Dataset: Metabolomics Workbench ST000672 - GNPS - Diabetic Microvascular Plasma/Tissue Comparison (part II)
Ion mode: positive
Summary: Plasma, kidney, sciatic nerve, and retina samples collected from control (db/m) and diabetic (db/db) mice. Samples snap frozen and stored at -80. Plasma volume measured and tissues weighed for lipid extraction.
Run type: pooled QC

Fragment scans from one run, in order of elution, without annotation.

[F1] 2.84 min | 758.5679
#mz	INTENSITY
184.072	23
758.572	100

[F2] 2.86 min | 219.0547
#mz	INTENSITY
54.989	9
98.976	100
158.991	5
158.997	9
159.032	30

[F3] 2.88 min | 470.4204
#mz	INTENSITY
88.112	8
100.114	12
336.186	100
350.197	4
369.203	4
410.220	49
410.271	4
470.422	12

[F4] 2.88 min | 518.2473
#mz	INTENSITY
252.947	5
268.979	100
270.994	17
286.991	17
289.003	12
313.042	12
331.053	13
373.101	31
427.154	4
483.208	10
501.213	28
518.243	7

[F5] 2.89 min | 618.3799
#mz	INTENSITY
88.112	28
326.956	2
388.969	3
462.937	2
501.301	6
522.959	7
531.272	8
556.217	13
560.364	10
560.428	3
618.376	100

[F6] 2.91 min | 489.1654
#mz	INTENSITY
97.103	15
192.976	4
295.190	7
312.983	27
315.003	7
326.968	100
344.965	23
369.226	6
375.059	4
386.966	10
400.984	4
402.981	6
429.258	16
471.154	7
489.159	20

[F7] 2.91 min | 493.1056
#mz	INTENSITY
312.957	7
370.956	22
372.986	5
386.970	100
391.008	11
433.052	12
476.277	9
476.303	4
493.110	4

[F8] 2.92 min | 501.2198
#mz	INTENSITY
111.118	7
252.954	6
252.985	4
268.979	100
270.994	38
286.988	8
289.006	9
313.046	20
331.051	6
373.098	19

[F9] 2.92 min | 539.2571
#mz	INTENSITY
104.109	9
159.080	24
184.074	63
185.077	16
231.074	6
266.997	9
268.000	6
269.011	6
281.052	9
327.979	17
329.968	13
355.073	22
357.054	8
357.073	16
371.107	10
372.096	16
373.097	38
374.000	9
386.958	8
387.968	53
389.957	14
403.970	21
477.255	7
483.195	14
506.095	7
521.384	47
537.671	9
539.256	100

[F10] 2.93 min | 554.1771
#mz	INTENSITY
207.032	16
223.064	32
266.999	28
281.051	29
297.083	7
341.019	6
355.071	88
371.102	100
519.140	5
537.148	12
554.178	25

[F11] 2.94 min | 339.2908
#mz	INTENSITY
69.076	4
71.096	3
84.082	2
88.115	3
95.091	1
98.977	9
102.088	3
102.127	10
135.123	3
158.996	13
159.028	4
168.113	1
196.111	3
219.020	7
219.029	2
219.049	2
235.025	3
238.156	3
252.983	4
256.163	4
256.199	4
256.967	12
265.120	4
265.253	2
279.081	6
304.245	2
321.219	2
339.292	100

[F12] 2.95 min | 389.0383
#mz	INTENSITY
59.064	4
268.983	16
326.968	100
328.965	17
328.990	7
372.336	12
372.937	20
372.946	5
386.939	5
386.972	34
389.044	16

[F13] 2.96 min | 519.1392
#mz	INTENSITY
147.064	29
255.958	5
268.980	18
269.970	5
269.977	31
269.996	8
271.994	18
281.053	100
287.996	13
289.019	27
290.014	13
314.046	8
326.965	72
327.962	11
331.046	4
341.021	14
354.130	6
373.090	9
374.100	48
386.965	59
415.038	25
484.209	7
502.219	80
502.247	10
503.113	18
519.138	21

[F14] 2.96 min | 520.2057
#mz	INTENSITY
270.979	8
281.058	5
282.056	6
312.988	66
326.966	100
327.968	5
328.980	6
383.065	26
401.080	5
443.128	25
485.167	17
503.177	6
520.203	5

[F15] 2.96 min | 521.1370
#mz	INTENSITY
271.967	4
271.994	7
281.057	4
312.981	15
313.988	61
326.969	49
327.967	100
328.961	17
383.089	6
384.074	54
386.974	9
402.072	5
442.118	4
443.140	5
444.127	48
460.958	10
486.175	36
504.193	39

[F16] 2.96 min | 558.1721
#mz	INTENSITY
207.032	9
209.029	12
223.065	10
224.065	14
225.062	24
226.061	11
267.995	6
268.998	29
270.995	11
281.053	9
283.050	26
284.047	12
285.044	12
299.086	7
343.008	9
356.073	14
357.074	66
358.073	28
359.067	65
371.105	9
372.099	17
373.100	83
374.104	45
375.099	100
433.070	5
523.133	17
541.146	31
558.170	45

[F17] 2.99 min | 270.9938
#mz	INTENSITY
180.941	13
192.979	8
192.992	5
224.911	36
226.918	7
236.950	26
252.948	73
252.985	47
254.943	65
254.971	13
259.086	6
268.977	100

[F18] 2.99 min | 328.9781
#mz	INTENSITY
98.985	36
252.950	7
252.996	26
268.967	5
268.984	18
298.913	24
312.958	7
325.963	5
326.964	100

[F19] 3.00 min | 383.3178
#mz	INTENSITY
73.047	5
268.977	12
273.264	5
296.954	7
309.209	4
310.971	15
312.984	100
323.225	53
365.299	13
365.317	4

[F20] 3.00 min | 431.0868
#mz	INTENSITY
228.199	4
268.979	17
286.995	6
311.303	12
312.287	5
312.302	19
312.990	8
326.965	100
327.003	8
328.959	7
328.980	6
344.963	5
346.987	12
371.105	5
386.971	24

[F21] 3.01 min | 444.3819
#mz	INTENSITY
59.063	20
59.078	3
100.113	6
252.983	26
309.205	8
310.210	12
310.221	6
311.981	4
312.990	18
313.986	51
315.180	10
323.223	12
324.232	21
326.964	22
327.967	81
329.980	10
367.124	11
383.061	4
384.063	16
384.249	4
402.063	5
427.175	4
427.297	14
444.379	100

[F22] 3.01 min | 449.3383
#mz	INTENSITY
59.064	38
104.989	4
121.094	2
221.052	3
221.095	2
313.983	3
326.967	49
328.965	6
350.338	4
362.233	4
367.262	3
367.281	10
370.063	5
370.951	2
386.936	7
386.960	7
386.981	6
388.958	4
389.051	4
389.257	15
389.281	3
402.982	2
432.130	4
449.337	100

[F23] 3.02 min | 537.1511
#mz	INTENSITY
73.049	7
207.041	6
223.062	19
266.999	33
269.135	5
281.054	31
326.967	23
327.963	19
344.011	8
355.072	82
371.102	100
386.957	6
387.974	32
403.209	6
445.124	4
460.068	4
460.943	4
475.019	4
477.247	19
503.113	6
519.138	16
520.129	4
520.925	4

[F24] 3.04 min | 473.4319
#mz	INTENSITY
59.064	4
88.114	73
100.115	3
268.987	5
270.986	13
324.221	4
326.968	8
326.984	20
336.181	6
410.223	9
413.153	4
413.257	12
413.278	11
455.247	5
473.432	100

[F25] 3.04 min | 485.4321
#mz	INTENSITY
100.114	46
296.908	5
312.989	61
323.230	21
324.227	36
326.966	88
347.231	7
365.253	5
365.287	7
383.069	31
384.241	11
401.071	6
425.157	11
425.262	15
485.430	100

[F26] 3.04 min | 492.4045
#mz	INTENSITY
102.129	65
251.046	35
256.976	9
268.979	24
270.979	33
272.954	11
288.992	24
307.114	29
312.991	49
315.000	14
326.971	100
327.000	56
327.963	23
342.992	11
344.994	14
345.024	12
349.041	9
355.023	13
363.163	22
363.182	20
387.061	10
391.191	12
419.093	13
419.227	15
419.242	37
475.152	26
475.298	69
492.406	49

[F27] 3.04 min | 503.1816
#mz	INTENSITY
269.989	5
270.975	10
272.009	7
309.203	5
309.214	21
312.943	9
312.991	50
323.228	88
326.969	91
328.966	11
383.064	33
383.246	60
383.282	7
443.122	9
443.145	6
443.270	100
443.351	6
485.152	11
485.199	5
503.184	21

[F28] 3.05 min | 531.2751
#mz	INTENSITY
119.086	34
133.064	7
135.086	2
243.102	2
263.130	5
279.116	3
307.122	4
326.966	2
367.289	3
397.200	11
411.165	6
411.195	3
434.001	2
531.274	100

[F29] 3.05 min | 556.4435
#mz	INTENSITY
100.114	10
133.086	5
207.030	9
209.029	6
223.063	24
224.069	10
225.060	17
267.002	12
268.002	9
268.999	24
270.991	4
281.052	15
282.052	7
283.049	20
297.077	6
299.091	4
343.016	4
355.074	24
356.075	17
357.069	74
371.102	42
371.230	12
372.106	29
373.102	100
457.198	6
496.184	6
539.153	15
556.444	61

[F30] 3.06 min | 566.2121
#mz	INTENSITY
326.967	100
328.959	5
328.979	10
344.980	14
362.980	38
362.996	10
380.998	10
386.929	5
386.969	49
402.958	4
402.972	11
405.043	20
423.046	17
429.090	6
461.946	12
465.070	4
465.097	4
489.065	5
489.126	5
489.159	5
503.183	5
507.142	15
549.181	34
549.209	8
566.207	20

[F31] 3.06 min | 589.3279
#mz	INTENSITY
59.064	23
88.112	3
287.998	1
326.956	5
327.962	2
367.276	3
386.975	1
447.936	2
461.948	4
465.944	4
496.190	1
507.986	1
529.196	3
589.329	100

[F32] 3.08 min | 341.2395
#mz	INTENSITY
59.062	4
73.048	10
152.060	9
160.989	5
165.072	11
215.020	8
228.094	11
229.047	9
247.055	6
252.951	16
252.979	12
267.213	6
268.978	27
280.960	13
296.290	15
312.953	15
323.230	100
324.199	7
324.983	16
341.241	14

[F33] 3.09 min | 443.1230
#mz	INTENSITY
309.211	50
312.952	5
312.985	42
323.229	95
326.968	100
328.988	6
341.235	5
383.067	22
383.252	23
383.288	9
401.078	9
443.120	14

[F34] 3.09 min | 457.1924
#mz	INTENSITY
111.116	14
252.948	9
252.985	28
254.962	6
268.980	100
270.994	26
273.010	25
327.003	6
329.082	5

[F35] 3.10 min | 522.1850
#mz	INTENSITY
184.077	5
312.983	6
314.987	43
326.966	100
327.962	8
328.964	49
344.977	9
346.995	13
373.991	8
385.065	20
386.975	9
389.040	5
403.073	11
407.060	6
445.100	8
445.126	22
449.103	26
487.160	11
505.179	13
522.182	11

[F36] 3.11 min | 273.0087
#mz	INTENSITY
171.993	10
182.929	10
192.978	21
224.908	27
226.912	12
226.925	8
236.957	26
238.957	16
252.941	16
252.979	27
252.994	25
253.008	4
254.937	21
254.951	33
254.971	4
254.984	23
254.996	6
256.965	12
268.982	57
270.979	100
270.996	13

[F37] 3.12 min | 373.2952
#mz	INTENSITY
73.048	8
98.976	5
118.125	5
252.951	18
252.978	18
268.986	49
270.981	8
270.999	8
271.940	13
290.120	11
298.943	25
312.954	51
312.975	16
312.987	6
313.014	9
313.266	26
326.969	100
328.325	12
356.124	21
356.183	15
357.066	20
373.292	60

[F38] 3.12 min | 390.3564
#mz	INTENSITY
117.053	5
239.243	5
268.981	11
269.981	12
281.049	6
281.062	5
313.275	37
327.970	12
329.251	4
330.249	21
355.287	100
355.314	4
373.297	18
390.351	5

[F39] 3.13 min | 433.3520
#mz	INTENSITY
119.083	9
121.042	8
185.097	9
197.071	10
268.013	23
269.985	13
270.966	6
312.940	6
313.046	9
314.947	18
315.000	20
326.968	100
328.970	28
330.985	38
341.311	13
342.020	6
367.280	25
370.936	13
372.948	45
372.985	7
373.250	13
373.288	33
374.190	10
386.972	90
415.334	11
415.350	64
416.211	14
433.347	59

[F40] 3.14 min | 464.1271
#mz	INTENSITY
73.049	7
179.001	74
192.978	6
194.999	9
239.007	17
249.079	69
252.985	25
254.999	14
266.999	11
268.982	11
299.007	16
309.081	11
310.969	9
312.987	22
314.983	18
324.988	23
327.006	100
327.041	48
341.016	83
343.032	35
371.063	9
387.044	7
387.096	35
387.124	7
447.092	27
447.116	21
461.951	13
464.127	29

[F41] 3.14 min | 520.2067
#mz	INTENSITY
184.075	7
312.989	64
326.969	100
328.988	5
383.067	16
387.976	10
401.069	6
401.086	6
443.125	36
485.164	10
503.176	8

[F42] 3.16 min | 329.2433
#mz	INTENSITY
98.984	13
174.991	8
176.991	3
251.000	6
252.997	11
268.967	3
268.978	10
286.988	3
296.921	5
312.183	2
312.194	2
312.946	3
326.965	36
329.244	100

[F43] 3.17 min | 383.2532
#mz	INTENSITY
268.979	10
323.225	100
383.256	34

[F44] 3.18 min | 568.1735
#mz	INTENSITY
386.968	100
388.981	7
402.963	17
431.033	12
446.969	11
449.039	4
491.094	9
568.176	7

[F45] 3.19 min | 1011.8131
#mz	INTENSITY
309.212	6
667.519	100
727.541	10
1011.813	95

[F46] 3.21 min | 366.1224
#mz	INTENSITY
88.114	35
201.048	12
223.104	28
253.981	7
270.980	13
270.998	5
279.092	100
282.184	7
286.892	6
306.151	10
306.256	6
324.177	6
326.967	6
328.972	6
331.267	6
349.315	4

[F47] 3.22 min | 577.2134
#mz	INTENSITY
268.982	44
269.981	62
286.988	38
287.991	61
306.001	30
326.966	100
327.961	30
328.981	12
329.035	18
330.039	40
361.016	21
371.082	29
372.084	27
386.950	19
386.977	19
402.963	18
431.148	16
432.147	53
499.219	17
517.080	14
517.159	27
525.892	14
525.907	47
542.944	14
559.470	20
559.933	11
560.266	100
577.207	15

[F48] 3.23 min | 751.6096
#mz	INTENSITY
367.285	15
407.317	100
617.476	4
689.504	33
691.479	4
691.496	4
691.520	12
751.615	13

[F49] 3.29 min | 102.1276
#mz	INTENSITY
58.068	2
60.048	19
60.085	32
102.130	100

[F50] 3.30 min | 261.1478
#mz	INTENSITY
98.977	100
99.980	36
139.994	6
140.006	19
141.008	59
141.040	22
158.996	17
159.031	44
160.001	26
160.037	26
201.069	31
201.106	15
220.064	8
220.090	4

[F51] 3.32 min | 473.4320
#mz	INTENSITY
88.114	40
268.978	4
283.006	4
301.143	4
312.995	6
326.973	5
341.024	8
341.033	11
353.238	29
413.130	7
413.266	100
414.272	12
415.260	5
473.427	62
